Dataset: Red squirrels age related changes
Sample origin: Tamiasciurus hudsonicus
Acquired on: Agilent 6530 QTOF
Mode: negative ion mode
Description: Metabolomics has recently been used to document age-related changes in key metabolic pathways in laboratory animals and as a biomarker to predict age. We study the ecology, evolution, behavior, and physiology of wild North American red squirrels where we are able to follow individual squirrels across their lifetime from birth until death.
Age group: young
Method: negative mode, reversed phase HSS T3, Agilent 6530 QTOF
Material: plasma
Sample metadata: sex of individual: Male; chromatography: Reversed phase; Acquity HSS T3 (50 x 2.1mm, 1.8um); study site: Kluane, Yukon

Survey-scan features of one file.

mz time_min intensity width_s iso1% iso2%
645.492 22.33 5.8e3 3 59 22
367.192 22.34 8.3e3 3 26 -
275.201 22.34 5.3e3 3 19 -
520.266 22.34 2.8e3 4 32 -
820.552 22.34 2.5e3 3 69 -
822.584 22.34 2.3e3 2 38 -
428.131 22.34 2.0e3 4 - -
413.271 22.35 7.2e3 3 26 -
546.285 22.35 3.0e3 3 - -
295.226 22.35 2.8e3 4 26 -
844.553 22.35 2.2e3 3 69 -
997.625 22.36 7.2e3 3 59 -
353.201 22.36 2.9e3 7 - -
806.501 22.36 1.9e3 8 46 -
512.345 22.36 1.3e3 4 - -
658.334 22.36 8.4e3 4 36 -
325.275 22.36 6.2e3 4 21 -
423.311 22.36 5.4e3 3 34 20
676.300 22.36 4.8e3 4 36 -
800.510 22.36 3.8e3 4 55 21
599.314 22.36 2.2e3 3 - -
313.271 22.36 2.1e3 4 - -
597.490 22.36 1.9e3 3 - -
726.327 22.36 1.9e3 3 - -
342.268 22.36 1.8e3 5 - -
662.278 22.36 1.8e3 4 49 -
460.284 22.37 9.5e3 3 - -
431.284 22.37 6.5e3 3 - -
670.393 22.37 3.4e3 3 - -
598.290 22.37 3.0e3 4 - -
461.293 22.37 2.7e3 3 - -
365.259 22.37 2.6e3 4 - -
850.527 22.37 2.3e3 4 54 25
129.936 22.37 2.2e3 6 - -
380.131 22.37 2.0e3 3 - -
259.147 22.37 1.5e3 4 - -
145.925 22.37 1.4e3 4 - -
583.473 22.37 1.4e3 3 52 -
116.928 22.38 9.5e3 5 - -
409.306 22.38 7.9e3 3 27 -
564.331 22.38 7.7e3 5 - -
578.345 22.38 3.0e3 3 - -
173.927 22.38 2.8e3 6 - -
134.891 22.38 2.5e3 3 - -
385.294 22.38 1.6e3 2 - -
744.293 22.38 1.6e3 3 - -
407.280 22.38 1.4e3 4 - -
857.519 22.38 1.3e3 5 49 -
457.290 22.38 1.3e3 3 - -
604.320 22.39 9.3e3 3 33 41
299.255 22.39 6.4e3 3 - -
367.243 22.39 6.0e3 3 - -
381.260 22.39 5.0e3 3 29 32
682.334 22.39 4.9e3 3 - -
241.216 22.39 3.2e3 3 - -
369.246 22.39 2.4e3 2 - -
163.898 22.39 1.9e3 4 - -
119.908 22.39 1.8e3 3 - -
874.533 22.39 1.7e3 3 60 -
389.268 22.39 1.7e3 6 - -
375.255 22.39 1.3e3 5 - -
373.167 22.40 6.1e3 4 18 -
550.351 22.40 4.9e3 2 - -
368.130 22.40 3.5e3 2 - -
341.270 22.40 2.7e3 3 - -
594.287 22.40 2.2e3 2 - -
585.488 22.40 1.8e3 4 48 -
826.526 22.41 7.1e3 4 53 29
702.323 22.41 3.7e3 3 - -
624.307 22.41 3.5e3 2 - -
842.523 22.41 1.8e3 2 41 -
544.317 22.41 1.7e3 4 - -
760.550 22.41 1.6e3 2 - -
571.474 22.41 1.4e3 3 - -
308.183 22.41 1.4e3 5 - -
652.293 22.41 7.3e3 8 - -
570.351 22.42 1.8e3 5 - -
465.313 22.42 1.7e3 2 - -
714.504 22.42 1.5e3 7 - -
466.296 22.43 3.6e3 4 - -
400.215 22.44 8.9e3 3 30 -
400.273 22.44 3.4e3 5 - -
281.248 22.44 2.8e3 5 - -
385.242 22.45 2.5e3 3 - -
904.628 22.45 1.6e3 3 - -
421.203 22.45 1.6e3 4 32 -
957.596 22.46 7.1e3 3 55 -
321.237 22.46 3.6e3 3 - -
578.219 22.46 2.9e3 4 52 36
492.313 22.46 2.9e3 3 34 -
389.256 22.46 2.7e3 4 - -
312.252 22.46 1.6e3 3 - -
946.669 22.46 1.4e3 4 51 -
297.243 22.47 8.8e3 4 19 -
638.277 22.47 4.6e3 7 45 -
653.296 22.47 3.0e3 7 - -
354.149 22.47 2.9e3 4 - -
832.518 22.47 2.3e3 5 58 -
696.306 22.47 2.1e3 5 - -
217.951 22.47 1.9e3 10 - -
